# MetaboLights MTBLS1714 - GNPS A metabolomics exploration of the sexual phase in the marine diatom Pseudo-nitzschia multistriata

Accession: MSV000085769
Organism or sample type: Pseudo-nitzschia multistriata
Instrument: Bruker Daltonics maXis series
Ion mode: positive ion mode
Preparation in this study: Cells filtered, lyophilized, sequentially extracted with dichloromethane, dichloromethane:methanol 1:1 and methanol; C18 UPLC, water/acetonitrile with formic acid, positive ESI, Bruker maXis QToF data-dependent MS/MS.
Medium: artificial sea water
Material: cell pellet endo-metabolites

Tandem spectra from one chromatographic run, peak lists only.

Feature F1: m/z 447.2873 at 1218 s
447.287 (I=1000)
445.366 (I=298)

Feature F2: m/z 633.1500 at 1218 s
633.150 (I=1000)
226.952 (I=25)
90.977 (I=6)

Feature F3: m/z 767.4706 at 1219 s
767.470 (I=1000)
733.610 (I=92)
633.151 (I=53)
113.097 (I=46)
226.951 (I=40)
90.977 (I=36)

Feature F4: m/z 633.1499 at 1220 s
633.150 (I=1000)
357.068 (I=8)
226.952 (I=6)
73.047 (I=6)
358.069 (I=5)

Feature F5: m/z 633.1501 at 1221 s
633.150 (I=1000)
357.070 (I=6)
73.047 (I=5)

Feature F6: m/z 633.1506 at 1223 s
633.150 (I=1000)
226.952 (I=12)
357.069 (I=7)

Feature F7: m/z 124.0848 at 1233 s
124.087 (I=1000)
122.096 (I=442)
83.060 (I=53)
79.054 (I=40)

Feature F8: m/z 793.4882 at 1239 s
793.485 (I=1000)
353.302 (I=148)
354.305 (I=53)
791.470 (I=50)

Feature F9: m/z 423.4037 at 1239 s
353.324 (I=1000)
354.327 (I=270)
423.401 (I=106)
101.042 (I=52)
355.322 (I=46)
283.245 (I=43)
67.054 (I=36)
95.086 (I=31)
137.132 (I=29)
58.995 (I=28)

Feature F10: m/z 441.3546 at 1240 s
441.355 (I=1000)
439.339 (I=54)

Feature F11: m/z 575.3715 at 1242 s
575.371 (I=1000)
573.435 (I=323)
327.194 (I=94)
305.213 (I=81)
271.168 (I=49)
293.126 (I=48)

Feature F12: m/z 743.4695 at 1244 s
743.468 (I=1000)
329.242 (I=13)
109.102 (I=10)

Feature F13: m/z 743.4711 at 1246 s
743.469 (I=1000)
109.102 (I=80)
329.241 (I=35)

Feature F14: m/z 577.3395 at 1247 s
293.127 (I=1000)
577.340 (I=468)
294.130 (I=200)
311.137 (I=139)
275.116 (I=101)
575.413 (I=36)
295.134 (I=26)
276.120 (I=21)

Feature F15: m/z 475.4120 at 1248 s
475.412 (I=1000)
473.397 (I=272)
417.370 (I=214)
473.345 (I=105)
418.373 (I=70)

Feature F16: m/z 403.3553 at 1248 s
403.355 (I=1000)
401.338 (I=60)
173.057 (I=54)

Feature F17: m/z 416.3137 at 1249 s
416.314 (I=1000)
138.091 (I=107)
110.096 (I=29)

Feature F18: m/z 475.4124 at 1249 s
475.412 (I=1000)
473.396 (I=270)
417.371 (I=230)
473.346 (I=84)
418.375 (I=59)

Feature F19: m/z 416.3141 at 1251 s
416.314 (I=1000)
138.092 (I=113)
110.097 (I=34)

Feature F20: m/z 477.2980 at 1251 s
477.297 (I=1000)
475.413 (I=321)
417.370 (I=77)

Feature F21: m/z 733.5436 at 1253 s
733.544 (I=1000)
393.298 (I=298)
394.301 (I=63)
226.952 (I=46)

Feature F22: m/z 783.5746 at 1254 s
393.298 (I=1000)
413.266 (I=469)
394.301 (I=241)
414.270 (I=128)
395.304 (I=28)

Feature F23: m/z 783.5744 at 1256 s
393.298 (I=1000)
413.267 (I=503)
394.302 (I=241)
414.270 (I=132)
393.333 (I=116)
394.339 (I=35)
395.306 (I=30)

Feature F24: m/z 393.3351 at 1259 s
393.334 (I=1000)
149.024 (I=159)
150.027 (I=22)

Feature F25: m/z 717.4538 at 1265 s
717.456 (I=1000)
489.246 (I=57)
469.278 (I=28)
490.248 (I=21)

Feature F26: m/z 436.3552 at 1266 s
436.355 (I=1000)
200.164 (I=32)

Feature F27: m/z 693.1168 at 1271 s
693.118 (I=1000)
693.473 (I=9)

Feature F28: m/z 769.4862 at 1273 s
769.487 (I=1000)
491.262 (I=60)
226.951 (I=38)
90.977 (I=24)
362.927 (I=19)
492.265 (I=18)
93.070 (I=18)

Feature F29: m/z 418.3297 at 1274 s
418.329 (I=1000)
140.107 (I=248)
69.070 (I=23)
141.111 (I=20)

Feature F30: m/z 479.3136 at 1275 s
432.300 (I=1000)
391.225 (I=346)
433.304 (I=291)
392.229 (I=121)
381.204 (I=84)
417.276 (I=67)
434.308 (I=38)
477.429 (I=21)

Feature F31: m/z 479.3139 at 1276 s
432.300 (I=1000)
391.225 (I=344)
433.303 (I=284)
392.229 (I=126)
381.204 (I=87)
417.276 (I=52)
434.307 (I=38)
477.334 (I=24)
393.235 (I=21)

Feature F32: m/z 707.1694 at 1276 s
707.169 (I=1000)
73.047 (I=6)

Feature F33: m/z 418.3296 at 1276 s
418.329 (I=1000)
140.107 (I=234)
141.111 (I=15)

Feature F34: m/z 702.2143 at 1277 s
355.071 (I=1000)
73.047 (I=625)
207.033 (I=503)
223.064 (I=420)
281.052 (I=385)
371.102 (I=366)
267.000 (I=335)
356.071 (I=304)
341.019 (I=303)
429.090 (I=298)

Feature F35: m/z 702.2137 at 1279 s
355.071 (I=1000)
73.047 (I=661)
207.033 (I=520)
223.064 (I=412)
281.052 (I=395)
371.102 (I=349)
267.000 (I=349)
356.072 (I=326)
429.090 (I=295)
225.044 (I=292)

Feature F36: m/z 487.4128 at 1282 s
487.413 (I=1000)
485.361 (I=102)
485.396 (I=76)

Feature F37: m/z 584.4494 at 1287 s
584.450 (I=1000)
173.132 (I=52)

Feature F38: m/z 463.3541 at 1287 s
463.356 (I=1000)
195.124 (I=81)
89.060 (I=81)
461.396 (I=72)
391.342 (I=65)
461.361 (I=58)
461.340 (I=55)
209.115 (I=36)

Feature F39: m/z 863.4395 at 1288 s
863.439 (I=1000)
181.026 (I=210)
847.406 (I=26)
147.117 (I=22)
83.049 (I=20)
226.952 (I=15)
479.230 (I=10)
848.409 (I=10)
182.030 (I=9)

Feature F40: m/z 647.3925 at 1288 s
647.391 (I=1000)
164.920 (I=81)
232.908 (I=56)
645.543 (I=40)
645.510 (I=33)
341.207 (I=30)

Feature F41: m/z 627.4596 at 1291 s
627.460 (I=1000)
317.209 (I=101)
625.444 (I=30)
373.235 (I=27)
311.258 (I=21)
318.212 (I=18)

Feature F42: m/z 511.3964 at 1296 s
511.397 (I=1000)
142.939 (I=161)
193.120 (I=42)

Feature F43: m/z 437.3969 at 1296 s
437.396 (I=1000)
435.380 (I=51)
435.344 (I=38)

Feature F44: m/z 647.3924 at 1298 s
647.391 (I=1000)
579.403 (I=71)
580.408 (I=34)
645.503 (I=22)

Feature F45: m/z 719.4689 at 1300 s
719.471 (I=1000)
491.261 (I=83)

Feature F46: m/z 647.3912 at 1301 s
647.391 (I=1000)
579.400 (I=45)
580.404 (I=29)
645.541 (I=17)

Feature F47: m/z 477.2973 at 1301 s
389.209 (I=1000)
390.212 (I=329)
475.411 (I=55)
475.376 (I=38)
391.219 (I=32)

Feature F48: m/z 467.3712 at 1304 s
467.371 (I=1000)
465.370 (I=166)
368.352 (I=43)

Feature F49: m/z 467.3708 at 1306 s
467.372 (I=1000)
465.371 (I=260)
368.353 (I=185)
144.102 (I=74)
369.356 (I=47)

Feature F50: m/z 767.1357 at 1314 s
767.134 (I=1000)
226.951 (I=49)

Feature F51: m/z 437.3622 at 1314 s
437.359 (I=1000)
181.120 (I=118)

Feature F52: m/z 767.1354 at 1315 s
767.136 (I=1000)
226.950 (I=82)
631.428 (I=52)

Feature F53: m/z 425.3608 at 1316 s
425.360 (I=1000)
423.344 (I=159)

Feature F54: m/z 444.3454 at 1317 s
444.345 (I=1000)
138.092 (I=77)
110.097 (I=35)
442.357 (I=22)

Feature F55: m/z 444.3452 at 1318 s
444.345 (I=1000)
138.091 (I=105)
110.097 (I=35)
168.138 (I=20)

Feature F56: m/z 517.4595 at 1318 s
517.459 (I=1000)
463.282 (I=639)
515.442 (I=499)
459.418 (I=160)
464.285 (I=109)
460.421 (I=49)

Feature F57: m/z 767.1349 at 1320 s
767.135 (I=1000)
393.334 (I=55)
394.337 (I=55)

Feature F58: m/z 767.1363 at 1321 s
767.136 (I=1000)
394.336 (I=25)
393.335 (I=20)
631.434 (I=12)

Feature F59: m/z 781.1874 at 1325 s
781.188 (I=1000)
357.069 (I=9)
73.047 (I=9)
355.071 (I=6)
356.072 (I=6)
358.069 (I=5)
281.052 (I=5)
283.049 (I=5)

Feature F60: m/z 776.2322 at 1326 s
355.071 (I=1000)
73.047 (I=697)
281.052 (I=538)
371.102 (I=440)
207.033 (I=439)
266.999 (I=376)
223.064 (I=315)
356.071 (I=306)
429.090 (I=282)
341.019 (I=269)
